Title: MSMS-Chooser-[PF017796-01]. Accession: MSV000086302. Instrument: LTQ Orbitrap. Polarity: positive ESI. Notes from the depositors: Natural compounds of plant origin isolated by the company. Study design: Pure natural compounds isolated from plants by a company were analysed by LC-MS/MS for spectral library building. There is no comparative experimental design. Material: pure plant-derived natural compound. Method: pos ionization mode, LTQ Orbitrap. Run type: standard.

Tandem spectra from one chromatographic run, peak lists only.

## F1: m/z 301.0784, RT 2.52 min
strong (>30%): 62.0191 223.9434
medium (5-30%): 61.0112 71.9298 151.9590 161.9432 179.9534 180.9842 241.9535
weak (<5%): 55.9350 84.9601 87.9067 89.9402 90.9480 105.9170 116.9093 130.1162 134.9189 196.9570 240.9861

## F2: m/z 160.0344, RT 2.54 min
strong (>30%): 116.0051
medium (5-30%): 79.0216 80.0250 81.0174 82.0207 86.0039 106.9998 117.0027 125.0104
weak (<5%): 76.9985 80.0209 95.0090 118.0013 126.0081

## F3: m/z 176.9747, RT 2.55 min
strong (>30%): 116.0051 117.0028
medium (5-30%): 86.0037 106.9999 107.9973 125.0104 126.0081 137.9991 146.0067 147.0046
weak (<5%): 79.0216 95.0091 108.9946 128.9506 137.0020 146.9612 153.9562

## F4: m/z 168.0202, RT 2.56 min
strong (>30%): 62.9905 78.0138 79.0215 108.0164 123.9912 124.9914 138.0180 150.9509
medium (5-30%): 61.0112 62.0190 64.9863 72.9377 80.0095 114.9857 131.0065 133.9968 134.9197 134.9561 144.9880 145.9854 152.9299 152.9493 152.9666 153.9591
weak (<5%): 90.9481 125.9890 153.9931 155.9535

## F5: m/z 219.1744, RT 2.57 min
strong (>30%): 150.9509 159.0064
medium (5-30%): 61.0112 134.9559 152.9667 168.9613 178.9462 196.9561 200.9987 219.1745
weak (<5%): 72.9376 79.0216 133.9596 157.0106 192.9617

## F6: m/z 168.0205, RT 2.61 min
strong (>30%): 62.9906 78.0138 79.0216 108.0164 138.0181 150.9508
medium (5-30%): 61.0113 62.0191 72.9377 80.0097 114.9859 123.9912 124.9914 133.9964 134.9197 134.9559 144.9880 152.9303 152.9660
weak (<5%): 64.9863 81.0175 84.9601 92.0118 116.0057 125.9894 131.0072 152.9497 153.9589

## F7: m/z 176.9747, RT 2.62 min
strong (>30%): 116.0051 117.0028
medium (5-30%): 86.0039 95.0090 106.9998 107.9974 108.9945 125.0105 126.0080 146.0069 147.0044
weak (<5%): 97.9948 117.9996 128.0146 128.9505 137.0016 137.9995 146.9612 153.9576

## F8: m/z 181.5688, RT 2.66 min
strong (>30%): 159.0064
medium (5-30%): 61.0112 79.0217 84.9602
weak (<5%): 102.9702 111.9680 116.9716 139.9874 149.0555 152.9507 158.9532 163.0281 170.9616

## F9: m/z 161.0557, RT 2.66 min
strong (>30%): 81.0173 117.0028
medium (5-30%): 79.0216 83.0165 86.0039 95.0089 118.0013 126.0083
weak (<5%): 65.9941 76.9987 83.0216 107.9978 109.0194 119.0238 120.0001 127.0068

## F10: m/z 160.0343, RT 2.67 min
strong (>30%): 116.0051
medium (5-30%): 79.0216 80.0250 81.0174 82.0207 86.0038 106.9999 117.0027 118.0014 125.0104
weak (<5%): 80.0208 95.0090 126.0082

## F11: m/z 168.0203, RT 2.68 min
strong (>30%): 62.9905 78.0138 79.0216 108.0164 123.9912 124.9913 138.0180 150.9509
medium (5-30%): 61.0112 62.0191 80.0096 84.9600 114.9860 129.0126 133.9966 134.9189 134.9559 144.9883 145.9863 152.9302 152.9515 152.9665
weak (<5%): 72.9377 81.0173 116.0050 126.9729 131.0068 153.9586

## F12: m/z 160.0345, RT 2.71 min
strong (>30%): 116.0050
medium (5-30%): 79.0216 80.0249 81.0173 82.0206 86.0038 95.0089 106.9997 117.0026 125.0103
weak (<5%): 80.0208 118.0011 126.0082

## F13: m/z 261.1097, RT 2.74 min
strong (>30%): 192.9616 193.9696 237.9592
medium (5-30%): 61.0111 124.1097 150.9507 152.9666 154.9467 164.8455 170.8454 178.9455 193.2387 196.9563 200.9517 214.9486 237.9816 261.1086

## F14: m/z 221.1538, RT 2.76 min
strong (>30%): 79.0217 152.9513 154.9670 161.0021 170.9615 198.9567
medium (5-30%): 61.0111 62.0188 63.0069 84.9599 111.0797 122.9404 134.9562 150.9506 151.9521 153.9673 156.9463 159.0063 197.9581 205.9813 216.9674 221.1543

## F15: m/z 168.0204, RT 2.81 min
strong (>30%): 62.9905 78.0138 79.0216 108.0164 123.9911 124.9915 138.0181 150.9507
medium (5-30%): 61.0114 62.0190 72.9375 81.0175 84.9600 114.9859 131.0068 133.9968 134.9197 134.9556 144.9881 145.9855 152.9302 152.9508 152.9666
weak (<5%): 125.9889 126.9714 140.9503 146.9814 156.8303

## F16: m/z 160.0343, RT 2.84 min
strong (>30%): 116.0050
medium (5-30%): 79.0216 80.0249 81.0174 82.0207 86.0038 106.9998 117.0026 125.0103
weak (<5%): 80.0208 95.0090 118.0012 126.0080

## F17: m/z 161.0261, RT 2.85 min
strong (>30%): 81.0174 117.0028
medium (5-30%): 79.0216 83.0165 86.0039 95.0090 107.9978 109.0193 118.0014 126.0081
weak (<5%): 56.9656 65.9941 76.9988 83.0212 87.0016 108.9962 118.0242 118.9993 127.0069

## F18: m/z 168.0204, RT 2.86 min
strong (>30%): 62.9905 78.0138 79.0216 108.0165 123.9914 124.9914 138.0182 150.9509
medium (5-30%): 61.0114 62.0191 64.9864 80.0095 81.0172 84.9602 114.9861 116.0051 133.9967 134.9196 134.9565 144.9883 152.9305 152.9509 152.9665
weak (<5%): 90.9475 99.0111 102.9700 126.9720 131.0080

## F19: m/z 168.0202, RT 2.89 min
strong (>30%): 62.0191 62.9905 78.0138 79.0216 108.0163 123.9913 124.9915 138.0181 150.9508
medium (5-30%): 61.0112 80.0095 84.9600 92.0047 114.9859 116.0051 131.0070 133.9970 134.9192 134.9559 140.9509 144.9885 145.9853 152.9301 152.9664 153.9589
weak (<5%): 80.0253 108.8640 153.9922

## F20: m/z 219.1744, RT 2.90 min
strong (>30%): 159.0064
medium (5-30%): 61.0113 134.9558 150.9510 152.9666 168.9616 178.9458 196.9563 200.9993 219.1744
weak (<5%): 79.0217 90.9477 133.9597 157.0106 180.9843

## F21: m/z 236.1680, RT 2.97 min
strong (>30%): 151.9586 158.1539 195.9485
medium (5-30%): 61.0113 62.0191 72.9378 79.0216 90.9479 102.0915 105.9172 118.9248 123.9277 133.9481 135.9273 136.9347 213.9592
weak (<5%): 54.9571 55.9351 71.9298 153.9377 165.9377

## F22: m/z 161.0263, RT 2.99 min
strong (>30%): 81.0174 117.0028
medium (5-30%): 79.0216 83.0166 86.0038 95.0090 107.9976 109.0195 118.0013 126.0083 127.0069
weak (<5%): 56.9654 65.9941 76.9987 83.0216 87.0015 108.9960 118.0244 118.9995 120.0002

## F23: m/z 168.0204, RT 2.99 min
strong (>30%): 62.9905 78.0138 79.0216 108.0164 123.9912 124.9913 138.0181 150.9508
medium (5-30%): 61.0113 62.0191 64.9859 80.0095 84.9601 114.9860 116.0047 126.9721 129.0126 131.0071 133.9969 134.9192 134.9559 140.9512 144.9878 152.9306 152.9663 153.9592
weak (<5%): 90.9480 152.9511

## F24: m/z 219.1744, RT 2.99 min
strong (>30%): 159.0064
medium (5-30%): 61.0112 79.0217 134.9558 150.9509 152.9665 168.9610 178.9455 196.9563 200.9990 219.1739
weak (<5%): 133.9594 140.9957 157.0109 182.0228

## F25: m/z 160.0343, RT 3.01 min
strong (>30%): 116.0050
medium (5-30%): 79.0215 81.0173 82.0206 86.0038 106.9997 117.0027 125.0103
weak (<5%): 80.0208 80.0249 95.0090 118.0013 126.0080

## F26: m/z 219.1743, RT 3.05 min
strong (>30%): 159.0065
medium (5-30%): 61.0112 134.9558 150.9509 152.9665 168.9611 178.9454 196.9563 200.9993 219.1735
weak (<5%): 72.9376 79.0215 89.9401 109.0699 157.0112 157.0682 180.9836

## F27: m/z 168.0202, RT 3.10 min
strong (>30%): 62.9905 78.0138 79.0216 108.0164 123.9914 124.9912 138.0181 150.9512
medium (5-30%): 61.0112 62.0190 80.0096 81.0173 84.9601 102.9705 105.9800 114.9860 126.9718 133.9967 134.9197 134.9561 140.9514 144.9883 145.9852 152.9303 152.9664 153.9591
weak (<5%): 90.9477 116.0056

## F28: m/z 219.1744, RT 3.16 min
strong (>30%): 150.9506 159.0063 196.9561
medium (5-30%): 61.0113 134.9559 152.9665 168.9615 178.9453 200.9992 219.1749
weak (<5%): 79.0216 133.9593 140.9963 143.1447

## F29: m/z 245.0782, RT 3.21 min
strong (>30%): 84.9599 180.9836 245.0780
medium (5-30%): 88.9528 162.9729 184.9765 185.0056 198.9942
weak (<5%): 57.0706 102.9709 122.8742 166.9664 166.9953 180.9057 202.9872

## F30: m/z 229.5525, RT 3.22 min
strong (>30%): 151.0061 160.0114
medium (5-30%): 79.0216 130.0102 142.0007 165.0215 174.0270 179.0374 188.0425 209.0391
weak (<5%): 56.9654 86.0039 95.0089 116.0049 134.9783 152.9890 169.0162 170.0317 225.0435

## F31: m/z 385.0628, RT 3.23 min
strong (>30%): 225.0433 243.0543 269.0329 307.0487 325.0587
medium (5-30%): 56.9655 84.9601 103.0069 121.0174 197.0122 207.0326 251.0222 332.8348
weak (<5%): 96.8791 198.8858

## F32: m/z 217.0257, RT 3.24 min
strong (>30%): 61.0113 149.0232 150.9510 157.0109 158.9925 168.9611
medium (5-30%): 79.0216 150.0256 167.8791 177.0548
weak (<5%): 63.9626 185.9351 206.1647

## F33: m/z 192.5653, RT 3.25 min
strong (>30%): 130.0098
medium (5-30%): 56.9655 59.0497 61.0113 62.0190 79.0216 114.0910 121.0042 139.0155 142.0195 144.0252 149.0240 150.9510 153.0027 158.0411 162.0075 168.9613
weak (<5%): 72.0813 74.9429 111.9991 120.9399

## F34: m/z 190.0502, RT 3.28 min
strong (>30%): 149.0233 151.0064 160.0116
medium (5-30%): 79.0217 121.0285 121.9659 130.0100 137.0087 142.0012 149.0488
weak (<5%): 111.8839

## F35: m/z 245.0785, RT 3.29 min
strong (>30%): 180.9841 245.0783
medium (5-30%): 84.9600 88.9530 162.9733 184.9772 185.0052
weak (<5%): 95.9204 102.9704 157.0106 198.9943 203.1388

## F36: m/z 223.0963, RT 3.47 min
strong (>30%): 62.0191 149.0231 177.0541
medium (5-30%): 61.0112 71.9296 84.9600 90.9480 154.9467 155.9749 172.9572 177.9562 180.9840 200.9712
weak (<5%): 55.9349 60.9708 72.9378 102.9697 118.9245 151.9592 156.9627 156.9827 174.9930 199.9563

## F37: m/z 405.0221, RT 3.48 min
strong (>30%): 98.9843
medium (5-30%): 174.9919 251.0005 327.0081
weak (<5%): 56.0859 73.9373 398.8120

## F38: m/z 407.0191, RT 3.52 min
strong (>30%): 98.9843
medium (5-30%): 174.9921 176.9890 252.9967 329.0056
weak (<5%): 63.0304 92.0052 96.0909 116.0209 249.7261 251.0013 363.2643 398.4711

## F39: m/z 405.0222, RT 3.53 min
strong (>30%): 98.9842
medium (5-30%): 174.9915 251.0000 327.0067
weak (<5%): 92.0052 110.0840 116.9944 275.7663

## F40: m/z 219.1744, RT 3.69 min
strong (>30%): 134.9558 150.9509 159.0064 196.9563
medium (5-30%): 61.0112 79.0216 152.9663 168.9614 178.9457 200.9991 219.1746
weak (<5%): 57.8888 122.9698

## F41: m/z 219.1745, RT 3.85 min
strong (>30%): 159.0063 196.9561
medium (5-30%): 61.0112 134.9559 150.9505 152.9663 168.9613 178.9455 200.9992 219.1744
weak (<5%): 79.0218 133.9587 151.9705 157.0106 184.0850 195.9593

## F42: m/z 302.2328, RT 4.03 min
strong (>30%): 62.0191 223.9432
medium (5-30%): 61.0113 71.9299 72.9374 90.9481 113.0595 151.9588 161.9429 179.9538 224.9452 241.9538
weak (<5%): 55.9350 67.0549 74.9530 89.9394 94.8608 116.9090 118.9245 131.0700 133.9480 134.9193 165.9388 178.9467 196.9562 252.2596

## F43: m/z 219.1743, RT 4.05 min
strong (>30%): 134.9560 150.9508 152.9662 159.0063 196.9564
medium (5-30%): 61.0113 79.0215 133.9589 151.9696 168.9617 178.9458 195.9594 200.9990 219.1738
weak (<5%): 61.0138 71.9285 72.9378 77.0823 86.9209 90.9479 177.9476

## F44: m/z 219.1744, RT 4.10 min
strong (>30%): 150.9509 159.0064 196.9559
medium (5-30%): 61.0112 133.9587 134.9558 152.9664 168.9611 178.9455 219.1746
weak (<5%): 62.0189 79.0213 89.9402 120.9415 158.0686 163.0130 195.9581 200.9999

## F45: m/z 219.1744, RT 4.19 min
strong (>30%): 150.9508 159.0064 196.9564
medium (5-30%): 61.0113 79.0217 133.9589 134.9559 152.9663 168.9614 178.9456 195.9592 200.9987 219.1744
weak (<5%): 68.0498 151.9689

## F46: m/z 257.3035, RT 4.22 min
strong (>30%): 134.9558 150.9507 152.9665 178.9456 196.9562 257.3029
medium (5-30%): 61.0113 79.0216 101.9497 168.9612 179.9469 197.9738 215.9837
weak (<5%): 50.9415

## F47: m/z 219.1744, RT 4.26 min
strong (>30%): 134.9558 150.9507 152.9665 159.0064 196.9561
medium (5-30%): 61.0113 133.9590 168.9610 178.9454 200.9990 219.1737
weak (<5%): 55.9058 72.9376 79.0214 99.9063 104.0408 116.9714 121.0645 176.0760

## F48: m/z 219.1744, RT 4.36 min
strong (>30%): 134.9561 150.9509 152.9666 159.0065 196.9562 219.1740
medium (5-30%): 61.0114 79.0219 119.0853 133.9592 168.9613 178.9458 195.9602 200.9988
weak (<5%): 56.0539 58.9454 66.9225 117.1592 131.0081 151.9705

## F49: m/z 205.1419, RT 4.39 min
strong (>30%): 84.9601 205.1414
medium (5-30%): 85.9633 87.0440 87.8830 102.9704 180.9834 181.9867

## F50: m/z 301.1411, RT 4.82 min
strong (>30%): 62.0191 223.9438 301.1401
medium (5-30%): 57.9409 71.9298 135.9953 179.9545 180.9841 241.9529 250.8783

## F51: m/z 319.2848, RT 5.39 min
strong (>30%): 84.9601 180.9839 240.9875
medium (5-30%): 61.0112 92.0055 102.9702 162.9733 198.9942
weak (<5%): 77.9358 96.9290 100.1078 151.0965 268.8876 296.8823
